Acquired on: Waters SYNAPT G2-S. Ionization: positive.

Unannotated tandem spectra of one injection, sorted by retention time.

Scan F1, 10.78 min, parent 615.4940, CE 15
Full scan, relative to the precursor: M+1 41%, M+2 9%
	615.4938(999)
	313.2763(18)
	359.2581(14)
	496.2849(13)
	370.8903(12)
	559.2354(12)
	133.1016(11)
	149.0593(11)
	422.2654(11)
	594.2976(10)
	193.1227(9)
	338.2760(8)
	499.3540(8)
	542.7991(8)
	480.8276(8)
	395.2003(8)
	478.2970(7)
	359.4293(7)
	579.5998(7)
	464.9100(7)
	564.3534(7)
	314.2777(6)
	419.2313(6)
	338.2881(6)
	336.4173(6)
	461.3164(6)
	359.2470(6)
	466.7102(6)
	329.2589(5)
	490.4433(5)
	539.6840(5)
	435.1635(5)
	499.4909(5)
	519.3965(5)

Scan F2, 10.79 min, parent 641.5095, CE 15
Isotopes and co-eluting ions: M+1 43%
	641.5094(999)
	339.2868(26)
	549.2158(18)
	291.1220(16)
	147.0787(15)
	360.2526(15)
	496.4542(15)
	77.0527(15)
	437.2916(14)
	467.3641(13)
	548.0226(13)
	483.2980(13)
	337.2740(12)
	574.4568(12)
	252.9653(11)
	396.2307(11)
	600.1835(11)
	310.3110(10)
	617.8867(10)
	383.6977(9)
	529.5585(9)
	605.3839(9)
	361.2680(9)
	413.8004(9)
	59.0839(9)
	461.2214(9)
	266.9299(8)
	459.5051(8)
	597.4717(8)
	513.7366(8)
	549.2377(8)
	624.3024(8)
	638.7104(8)
	626.5810(7)
	549.7249(7)
	223.1351(7)

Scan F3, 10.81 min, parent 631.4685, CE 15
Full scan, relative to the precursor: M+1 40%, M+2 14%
	631.4772(999)
	631.4624(565)
	264.2697(248)
	348.0245(229)
	552.9350(229)
	493.3881(184)
	491.3627(142)
	576.8690(138)
	492.3200(124)
	337.2838(110)
	450.3174(106)
	501.3483(106)
	190.1362(104)
	470.9968(101)
	477.7368(101)
	385.1483(83)
	85.9820(81)
	266.1875(73)
	464.0944(69)
	623.2101(64)

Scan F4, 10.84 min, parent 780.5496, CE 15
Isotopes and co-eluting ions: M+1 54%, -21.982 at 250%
	780.5476(999)
	597.4842(453)
	721.4764(360)
	184.0732(258)
	598.4890(213)
	146.9828(123)
	722.4889(115)
	575.4955(104)
	721.4908(86)
	599.4981(77)
	722.4771(62)
	575.5117(62)
	184.0793(57)
	576.5024(38)
	577.4990(36)
	615.5546(29)
	598.0165(28)
	465.2423(27)
	361.1090(27)
	125.0014(26)
	723.4874(26)
	723.4760(23)
	576.4919(23)
	721.5151(23)
	722.4570(22)
	724.5035(20)
	723.5020(19)
	578.5081(18)
	61.0054(18)
	512.0980(18)
	657.4955(17)
	524.3145(17)
	600.5021(16)
	466.2354(15)
	505.2459(15)
	774.7524(15)

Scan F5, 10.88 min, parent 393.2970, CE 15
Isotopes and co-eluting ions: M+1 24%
	352.1242(999)
	393.2953(723)
	333.2062(710)
	211.9953(683)
	321.1610(683)
	298.1476(657)
	264.1759(500)
	194.0985(473)
	374.7611(421)
	271.1282(394)
	377.2399(394)

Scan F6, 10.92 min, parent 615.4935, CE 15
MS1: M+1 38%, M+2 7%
	615.4951(999)
	337.2719(28)
	313.2717(20)
	537.7551(18)
	566.7599(17)
	417.4473(16)
	264.2716(15)
	465.8512(14)
	538.8796(14)
	433.2973(13)
	448.2600(13)
	472.4814(13)
	340.7002(12)
	300.0789(11)
	204.8549(10)
	443.6891(10)
	529.3487(10)
	343.1390(10)
	511.6534(10)
	313.2784(9)
	278.8847(9)
	376.6877(9)
	426.7050(9)
	459.0453(9)
	105.0698(9)
	566.3123(9)
	601.6630(9)
	555.4276(8)
	158.1312(8)
	144.1627(8)
	390.8932(7)
	522.3225(7)
	535.1128(7)
	578.0240(7)
	605.6349(7)
	390.0254(7)

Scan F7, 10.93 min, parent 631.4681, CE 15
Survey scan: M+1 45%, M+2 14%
	631.4617(999)
	133.1024(568)
	180.8463(446)
	567.2407(416)
	264.2664(406)
	522.2755(365)
	327.9537(345)
	496.5984(335)
	358.7369(304)
	445.3732(304)
	489.5279(304)
	573.6840(284)
	359.2536(223)
	482.4166(183)
	592.2063(183)
	286.3395(173)
	169.8913(162)
	518.6201(162)
	599.9086(162)
	441.2622(152)
	486.3553(152)
	509.1359(152)
	571.3093(152)
	113.0559(142)

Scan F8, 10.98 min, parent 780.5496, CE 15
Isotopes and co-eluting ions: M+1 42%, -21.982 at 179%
	780.5485(999)
	597.4825(470)
	184.0738(356)
	721.4740(272)
	722.4811(201)
	598.4877(171)
	575.5009(120)
	721.4896(75)
	86.0951(64)
	465.2373(62)
	723.4785(62)
	599.4912(51)
	146.9810(48)
	576.5067(48)
	659.4721(44)
	319.2660(39)
	723.4950(34)
	611.2021(32)
	366.8860(27)
	424.3388(27)
	576.4924(27)
	326.2076(26)
	711.8331(26)
	135.1183(24)
	748.6641(24)
	359.9697(23)
	723.6783(22)
	724.4726(20)
	663.1606(19)
	524.3088(18)
	577.4958(17)
	767.2396(17)
	582.1706(17)
	720.4713(17)
	713.6641(16)
	679.1415(15)

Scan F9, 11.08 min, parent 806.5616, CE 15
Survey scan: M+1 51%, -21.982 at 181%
	806.5621(999)
	184.0742(794)
	623.4976(681)
	747.4881(344)
	624.5037(234)
	601.5086(145)
	750.5021(135)
	86.0951(106)
	625.5139(106)
	748.4878(105)
	185.0759(102)
	749.5082(78)
	285.0670(69)
	71.0744(58)
	602.5180(57)
	773.9261(55)
	790.5131(53)
	748.5009(52)
	688.0384(51)
	689.3850(47)
	749.1018(45)
	764.6919(43)
	376.1099(42)
	749.8541(39)
	764.4702(39)
	563.2114(38)
	124.9986(36)
	573.5109(35)
	781.5399(35)
	491.2504(34)
	449.1678(33)
	391.2782(32)
	733.7526(32)
	627.8560(31)
	712.9215(31)
	501.8969(30)

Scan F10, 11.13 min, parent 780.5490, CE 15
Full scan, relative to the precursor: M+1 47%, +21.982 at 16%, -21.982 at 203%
	780.5472(999)
	184.0741(405)
	597.4877(379)
	721.4750(369)
	598.4859(201)
	722.4826(182)
	597.4734(142)
	575.5024(110)
	146.9821(95)
	184.0789(93)
	599.4860(69)
	577.5145(52)
	576.5112(49)
	722.4578(49)
	607.8630(43)
	121.0663(41)
	700.8239(35)
	575.4922(32)
	441.2344(31)
	112.0122(30)
	583.8799(30)
	350.3050(28)
	640.4871(28)
	478.3225(26)
	589.1619(26)
	725.4771(26)
	566.8930(25)
	623.4274(25)
	731.3915(25)
	723.4863(23)
	179.9848(23)
	152.1534(22)
	724.0994(22)
	121.0988(21)
	745.3124(21)
	649.5199(21)

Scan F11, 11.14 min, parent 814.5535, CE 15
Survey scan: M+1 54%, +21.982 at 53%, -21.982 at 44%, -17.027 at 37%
	184.0733(999)
	673.5145(185)
	86.0965(109)
	630.4733(103)
	125.0004(71)
	725.4551(71)
	674.5098(60)
	771.4889(58)
	814.5610(47)
	146.9825(38)
	780.5491(36)
	190.1266(36)
	185.0767(34)
	773.5002(34)
	164.0097(30)
	652.5295(30)
	542.3782(28)
	703.3025(27)
	330.0458(25)
	675.5285(25)
	781.5695(24)
	666.3830(24)
	442.2450(24)
	729.1009(22)
	772.4980(22)
	798.5734(22)
	368.1190(21)
	796.5465(20)
	629.4683(20)
	300.6804(20)
	781.5527(20)
	166.0642(19)
	797.5630(19)
	593.4564(19)
	798.9285(18)
	325.3063(18)

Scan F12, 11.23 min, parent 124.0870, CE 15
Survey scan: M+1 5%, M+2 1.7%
	124.0846(999)
	124.0894(700)

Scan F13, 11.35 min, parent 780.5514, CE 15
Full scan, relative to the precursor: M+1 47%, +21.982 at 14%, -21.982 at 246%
	184.0745(999)
	597.4821(806)
	780.5587(524)
	722.4775(377)
	721.4781(339)
	575.4972(241)
	465.2417(205)
	598.4913(166)
	721.4619(131)
	729.0150(130)
	651.4034(121)
	723.5035(114)
	355.4269(105)
	723.4821(103)
	489.2960(99)
	677.0866(95)
	666.9082(92)
	118.1403(90)
	169.1037(90)
	454.1654(90)
	723.2936(86)
	714.9272(84)
	186.0724(82)
	652.9700(82)
	483.1487(78)
	638.4886(76)
	60.9701(76)
	86.0956(74)
	600.4897(74)
	486.1293(68)
	725.4953(68)
	576.5037(66)
	125.0018(64)
	245.2283(60)
	385.6565(58)
	546.6412(58)

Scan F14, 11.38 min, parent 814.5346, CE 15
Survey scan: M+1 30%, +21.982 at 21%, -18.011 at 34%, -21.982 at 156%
	814.5253(999)
	673.5104(956)
	184.0708(871)
	184.0760(806)
	814.5430(512)
	651.5314(318)
	244.8479(259)
	675.5273(240)
	125.0019(226)
	120.9661(214)
	190.7904(206)
	771.5052(173)
	772.4914(172)
	674.5081(155)
	214.1675(154)
	382.7611(154)
	540.1245(154)
	754.8880(150)
	238.2882(137)
	484.9104(128)
	511.5645(128)
	646.3399(128)
	771.4902(126)
	584.1970(119)
	424.2857(117)
	259.7813(115)
	281.9796(111)
	675.5060(108)
	142.9275(102)
	186.0775(102)
	674.5192(101)
	399.7274(100)
	557.3678(100)
	668.8723(100)
	173.2197(98)
	676.5236(98)

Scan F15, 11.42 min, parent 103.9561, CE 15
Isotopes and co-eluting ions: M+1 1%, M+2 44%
	61.2697(999)

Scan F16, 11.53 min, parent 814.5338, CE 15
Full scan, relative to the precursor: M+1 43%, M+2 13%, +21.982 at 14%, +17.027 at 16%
	814.5289(999)
	184.0749(841)
	673.5045(521)
	673.5217(312)
	771.4893(198)
	120.9673(169)
	674.5208(121)
	675.5153(114)
	772.5004(81)
	164.0112(80)
	674.5067(71)
	89.0601(68)
	652.5393(65)
	466.8805(64)
	780.5515(63)
	758.4115(62)
	376.7097(61)
	651.5397(61)
	693.4833(57)
	664.0693(55)
	249.2589(50)
	552.8572(50)
	756.5911(50)
	630.4436(48)
	772.4858(47)
	757.4098(47)
	681.7806(47)
	528.2508(45)
	396.1020(44)
	428.6902(44)
	447.5238(44)
	215.1858(42)
	401.3383(42)
	631.4865(42)
	86.0955(41)
	166.0637(41)

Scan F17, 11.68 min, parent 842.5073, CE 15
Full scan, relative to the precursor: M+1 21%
	783.4318(999)
	842.5002(594)
	661.4816(565)
	784.4342(408)
	659.4526(372)
	661.4114(361)
	184.0781(353)
	662.4833(275)
	86.0965(250)
	785.4575(241)
	763.1491(207)
	677.6375(192)
	254.1741(188)
	125.0054(168)
	790.7183(161)
	124.9983(155)
	805.5564(142)
	306.2137(138)
	185.0760(134)
	611.4649(134)
	753.3968(134)
	540.1881(127)
	467.2580(119)
	743.9388(119)
	478.3267(115)
	369.3429(111)
	320.0661(107)
	828.2657(107)
	785.4763(107)
	785.4411(106)
	222.0905(100)
	361.2227(100)
	660.4418(100)
	660.8352(100)
	700.5286(100)
	786.4935(100)

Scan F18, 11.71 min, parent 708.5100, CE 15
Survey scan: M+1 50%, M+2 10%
	495.2654(999)
	607.3876(600)
	551.3273(591)
	496.2685(537)
	663.4529(521)
	664.4568(491)
	439.2045(433)
	383.1397(277)
	440.2050(199)
	552.3300(191)
	439.1966(183)
	663.4414(170)
	327.0766(159)
	608.3987(146)
	608.3843(104)
	708.5112(93)
	665.4602(71)
	497.2701(68)
	609.3953(58)
	553.3373(57)
	384.1443(51)
	665.4476(39)
	328.0765(22)
	328.0824(22)
	385.1467(17)
	441.2043(17)
	626.1652(17)
	498.2725(16)
	251.0511(15)
	405.8826(12)
	477.4566(12)
	566.9235(12)
	253.1160(11)
	676.2020(11)
	543.2004(11)
	446.1274(10)

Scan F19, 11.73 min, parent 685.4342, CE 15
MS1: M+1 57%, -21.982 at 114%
	685.4316(999)
	647.8483(29)
	455.1162(22)
	488.7293(13)
	546.1906(13)
	671.5148(13)
	184.0702(12)
	532.7495(12)
	516.8225(12)
	604.8245(11)
	623.5947(11)
	541.5983(9)
	424.9781(8)
	459.9832(8)
	625.4269(8)
	453.7142(7)
	583.3111(7)
	670.8550(7)
	650.9056(7)
	618.4720(7)
	147.1140(6)
	488.1168(6)
	549.4631(5)
	608.8974(5)
	660.4288(5)
	631.4153(5)

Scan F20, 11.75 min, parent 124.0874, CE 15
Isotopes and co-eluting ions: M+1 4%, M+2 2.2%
	124.0858(999)
	79.0557(683)
	96.8963(460)

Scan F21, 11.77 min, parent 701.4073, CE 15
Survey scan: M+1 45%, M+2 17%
	701.4072(999)
	495.2627(38)
	439.2073(34)
	495.2766(26)
	551.3285(24)
	240.7774(21)
	446.7812(17)
	636.5125(16)
	476.5259(15)
	411.0142(15)
	584.3712(15)
	469.4380(14)
	587.7349(14)
	696.9427(14)
	338.8092(14)
	484.0883(14)
	183.0046(13)
	623.5532(13)
	662.3198(13)
	663.4575(13)
	195.2085(13)
	500.0940(13)
	501.0255(13)
	264.1506(12)
	601.2455(12)
	59.0268(12)
	481.6728(12)
	661.9815(12)
	213.8318(11)
	646.9420(11)
	662.6664(11)
	696.4525(11)
	127.8397(11)
	410.0860(11)
	620.4612(11)
	626.4808(11)

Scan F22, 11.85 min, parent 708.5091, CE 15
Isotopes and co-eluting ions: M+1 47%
	495.2649(999)
	663.4523(654)
	607.3891(538)
	551.3263(526)
	439.2034(444)
	664.4539(356)
	496.2692(314)
	552.3290(210)
	383.1401(190)
	608.3887(163)
	440.2052(134)
	327.0772(119)
	708.5078(116)
	608.4025(74)
	609.3966(45)
	384.1441(41)
	665.4560(39)
	497.2714(35)
	553.3351(26)
	665.4672(24)
	328.0807(21)
	554.0720(16)
	415.9333(13)
	564.2225(13)
	456.9397(12)
	442.0952(12)
	496.2896(12)
	279.8104(12)
	251.0452(12)
	202.1427(11)

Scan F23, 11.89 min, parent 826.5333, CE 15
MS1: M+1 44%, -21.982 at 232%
	643.4646(999)
	826.5281(887)
	184.0738(499)
	767.4586(495)
	643.4799(395)
	768.4778(253)
	644.4673(245)
	645.4781(196)
	769.4653(173)
	146.9839(133)
	768.4604(122)
	621.4902(115)
	644.4800(102)
	767.4770(82)
	622.4835(63)
	514.2379(63)
	440.2226(56)
	619.4584(56)
	571.8461(53)
	762.1082(50)
	608.6377(46)
	439.2248(45)
	645.7554(43)
	651.5209(38)
	770.4810(38)
	765.6057(38)
	172.1224(37)
	186.0179(35)
	547.5287(34)
	644.4459(34)
	769.4820(34)
	636.4116(33)
	439.2156(33)
	363.1725(32)
	644.2097(32)
	727.3495(32)

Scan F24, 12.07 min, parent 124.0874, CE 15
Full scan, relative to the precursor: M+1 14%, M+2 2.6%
	124.0886(999)
	83.0630(875)
	107.0624(473)
	122.0842(414)
	66.0310(189)
	96.0647(177)

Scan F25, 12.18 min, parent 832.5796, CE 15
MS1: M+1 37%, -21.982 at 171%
	184.0735(999)
	832.5731(895)
	649.5134(480)
	650.5201(230)
	773.5087(225)
	185.0767(209)
	774.5043(97)
	775.5159(93)
	774.5251(91)
	86.0956(85)
	146.9803(69)
	709.8548(60)
	651.5157(59)
	736.4673(53)
	448.6765(53)
	774.4876(47)
	749.0908(47)
	341.3043(43)
	78.0831(43)
	258.7687(41)
	398.7925(40)
	192.9309(40)
	791.6205(40)
	402.6559(38)
	439.6954(37)
	305.0426(36)
	396.2946(36)
	270.0942(36)
	587.0560(36)
	737.1028(35)
	382.9165(35)
	489.2372(35)
	575.2308(34)
	469.2818(33)
	828.4697(33)
	529.8460(33)

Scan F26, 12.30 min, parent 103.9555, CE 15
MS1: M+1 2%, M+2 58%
	93.8703(999)

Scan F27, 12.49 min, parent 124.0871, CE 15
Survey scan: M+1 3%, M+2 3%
	124.0847(999)
	104.8615(798)
	110.0878(666)

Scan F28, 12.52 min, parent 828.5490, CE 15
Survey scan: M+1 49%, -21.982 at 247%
	828.5477(999)
	645.4822(845)
	184.0729(565)
	769.4741(452)
	646.4901(307)
	646.4802(217)
	770.4845(215)
	647.4930(110)
	770.4641(92)
	125.0010(78)
	146.9851(69)
	783.1194(53)
	708.9183(47)
	86.0953(44)
	489.2416(43)
	467.2493(42)
	772.4975(41)
	785.4320(40)
	768.4958(37)
	624.5106(37)
	771.4755(35)
	465.2303(35)
	644.4813(34)
	722.4299(33)
	516.5732(31)
	690.4673(28)
	753.3933(27)
	790.5561(26)
	645.4556(25)
	646.9027(25)
	350.9991(24)
	411.3465(23)
	770.5092(23)
	765.0032(23)
	623.5053(21)
	764.6418(21)

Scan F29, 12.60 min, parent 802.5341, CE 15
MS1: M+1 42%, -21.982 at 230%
	802.5312(999)
	619.4692(846)
	184.0739(408)
	743.4605(312)
	620.4741(306)
	802.5449(284)
	744.4662(196)
	745.4655(69)
	313.2765(65)
	146.9819(62)
	621.4747(52)
	597.4720(32)
	746.4737(23)
	124.9998(22)
	597.4839(20)
	86.0977(20)
	367.2834(18)
	546.2940(17)
	263.7117(17)
	771.3359(16)
	597.4916(15)
	621.4596(14)
	598.4838(14)
	621.7518(14)
	479.3403(13)
	680.0982(13)
	633.8685(13)
	679.5270(13)
	646.4794(12)
	494.7164(12)
	620.7734(12)
	726.7072(11)
	646.4899(11)
	600.6017(11)
	744.8899(11)
	621.3165(10)

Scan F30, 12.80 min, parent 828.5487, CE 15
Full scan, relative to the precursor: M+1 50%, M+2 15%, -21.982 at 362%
	828.5483(999)
	645.4833(718)
	769.4750(453)
	646.4875(387)
	770.4798(235)
	623.5021(99)
	647.4886(86)
	184.0743(81)
	146.9814(61)
	771.4828(56)
	513.2350(34)
	624.5033(26)
	647.5003(23)
	86.0970(19)
	625.5119(14)
	478.3305(11)
	671.4947(9)
	807.5746(8)
	721.7748(7)

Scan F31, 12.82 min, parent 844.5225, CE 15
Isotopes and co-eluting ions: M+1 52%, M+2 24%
	844.5221(999)
	785.4490(747)
	786.4525(399)
	787.4553(141)
	661.4512(83)
	661.4655(44)
	662.4654(33)
	787.4737(33)
	565.1762(27)
	663.4597(26)
	86.0966(19)
	788.4479(17)
	162.9556(16)
	623.5048(14)
	669.1761(13)
	801.0250(13)
	698.2801(12)
	608.4242(12)
	788.4723(12)
	759.3115(12)
	579.1493(11)
	560.6561(11)
	124.9995(10)
	184.0731(10)
	641.5016(10)
	756.9421(10)
	493.9064(10)
	595.4678(9)
	831.7464(9)
	576.0905(9)
	798.0699(9)
	787.9324(8)
	821.2102(8)
	773.0380(8)
	786.4205(8)
	789.1005(8)

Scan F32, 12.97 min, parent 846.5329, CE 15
	786.4525(999)
	846.5233(764)
	787.4547(427)
	846.5414(344)
	789.4697(85)
	844.5199(81)
	785.4481(78)
	788.4713(67)
	788.4597(64)
	662.4682(64)
	184.0721(57)
	662.4531(42)
	749.8785(34)
	778.0082(33)
	162.9547(31)
	618.8237(31)
	663.4888(31)
	784.5938(29)
	663.4567(29)
	790.4778(27)
	781.8638(26)
	665.5003(25)
	544.0388(23)
	263.2740(22)
	575.5010(22)
	542.3072(22)
	719.6851(22)
	787.4938(22)
	734.3976(20)
	744.3358(20)
	787.4185(20)
	805.4348(20)
	478.3274(20)
	86.0975(19)
	164.9557(19)
	490.1026(19)

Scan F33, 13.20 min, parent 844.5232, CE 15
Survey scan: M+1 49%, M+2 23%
	844.5225(999)
	785.4489(635)
	786.4543(380)
	787.4481(121)
	786.4344(60)
	662.4629(51)
	661.4612(49)
	785.4176(36)
	623.5044(21)
	595.4597(19)
	623.8829(17)
	788.4343(17)
	752.8615(16)
	663.4429(16)
	624.6246(15)
	842.3577(14)
	778.5305(14)
	788.4567(13)
	795.4872(12)
	781.2414(11)
	778.0188(11)
	661.4430(11)
	822.5967(11)
	663.4601(11)
	771.6576(11)
	547.4571(10)
	646.5920(10)
	488.5200(10)
	595.4722(10)
	71.0721(10)
	168.9813(10)
	672.5009(10)
	162.9605(9)
	618.3607(9)
	738.3539(9)
	828.5562(9)

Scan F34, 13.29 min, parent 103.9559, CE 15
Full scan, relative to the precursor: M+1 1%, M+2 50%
	95.2028(999)
	51.6301(719)
	98.4218(330)
	54.5468(300)

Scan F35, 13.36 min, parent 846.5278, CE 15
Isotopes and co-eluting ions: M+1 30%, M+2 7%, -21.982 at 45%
	846.5327(999)
	786.4534(831)
	787.4612(469)
	787.4423(231)
	788.4571(189)
	662.4689(103)
	778.5303(99)
	789.4816(81)
	785.4475(77)
	788.4758(70)
	789.4526(69)
	778.5456(62)
	663.4540(56)
	780.5326(56)
	624.5052(52)
	595.4730(46)
	779.5381(45)
	844.5162(45)
	184.0732(41)
	844.5291(37)
	719.4558(36)
	663.4683(34)
	86.0970(34)
	790.4694(33)
	625.5042(32)
	595.4578(32)
	720.4537(31)
	665.4985(25)
	785.4359(23)
	789.4993(23)
	779.5223(23)
	695.6180(22)
	780.5486(22)
	663.0114(22)
	788.4916(21)
	146.9789(21)

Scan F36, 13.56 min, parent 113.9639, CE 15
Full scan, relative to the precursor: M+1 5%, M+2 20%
	101.9498(999)
	90.9487(624)

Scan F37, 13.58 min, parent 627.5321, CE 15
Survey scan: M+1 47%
	627.5325(999)
	341.3058(853)
	133.1021(136)
	105.0709(89)
	342.3075(87)
	119.0844(62)
	91.0556(62)
	81.0710(59)
	95.0835(58)
	203.1819(55)
	187.1467(50)
	388.9880(49)
	396.3159(47)
	389.0005(46)
	395.3131(46)
	132.0955(44)
	269.2257(42)
	527.1582(42)
	342.3152(42)
	285.2804(40)
	430.8142(35)
	97.0670(33)
	395.3058(32)
	343.3084(30)
	135.1162(30)
	588.2306(30)
	451.2223(29)
	393.3080(28)
	186.1391(27)
	481.1451(27)
	587.2421(26)
	160.0869(26)
	253.2031(25)
	212.9808(25)
	128.0605(24)
	491.2594(23)

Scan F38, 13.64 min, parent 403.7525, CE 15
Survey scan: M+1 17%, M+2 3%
	343.1941(999)
	136.9315(407)
	118.9207(335)
	344.1949(320)
	343.2025(298)
	192.9634(104)
	118.9243(82)
	136.9268(75)
	376.2762(74)
	192.9577(59)
	152.9037(56)
	321.2055(51)
	140.9264(47)
	335.1689(46)
	171.0478(45)
	334.3673(45)
	163.0160(44)
	347.1855(44)
	277.2932(44)
	110.9729(43)
	285.3013(40)
	344.9556(39)
	193.0678(37)
	192.0517(37)
	119.0177(36)
	172.8609(36)
	213.8477(36)
	174.0786(35)
	181.0251(35)
	117.0705(35)
	319.1926(34)
	339.2203(34)
	231.7830(33)
	293.1841(33)
	334.1760(33)
	170.9145(31)

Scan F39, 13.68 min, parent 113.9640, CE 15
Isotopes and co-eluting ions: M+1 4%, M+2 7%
	66.1173(999)
	97.1144(999)
	95.9378(703)
	51.6614(592)

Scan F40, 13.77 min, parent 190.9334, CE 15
	107.0523(999)
	175.0360(999)
	71.9504(953)
	163.0889(790)
	150.9098(786)
	87.9775(760)
	153.8728(743)
	152.0267(651)
	152.9064(460)
	110.9568(454)
	97.9683(349)
	107.9297(349)
	135.0407(349)
	68.9436(345)
	150.9052(282)
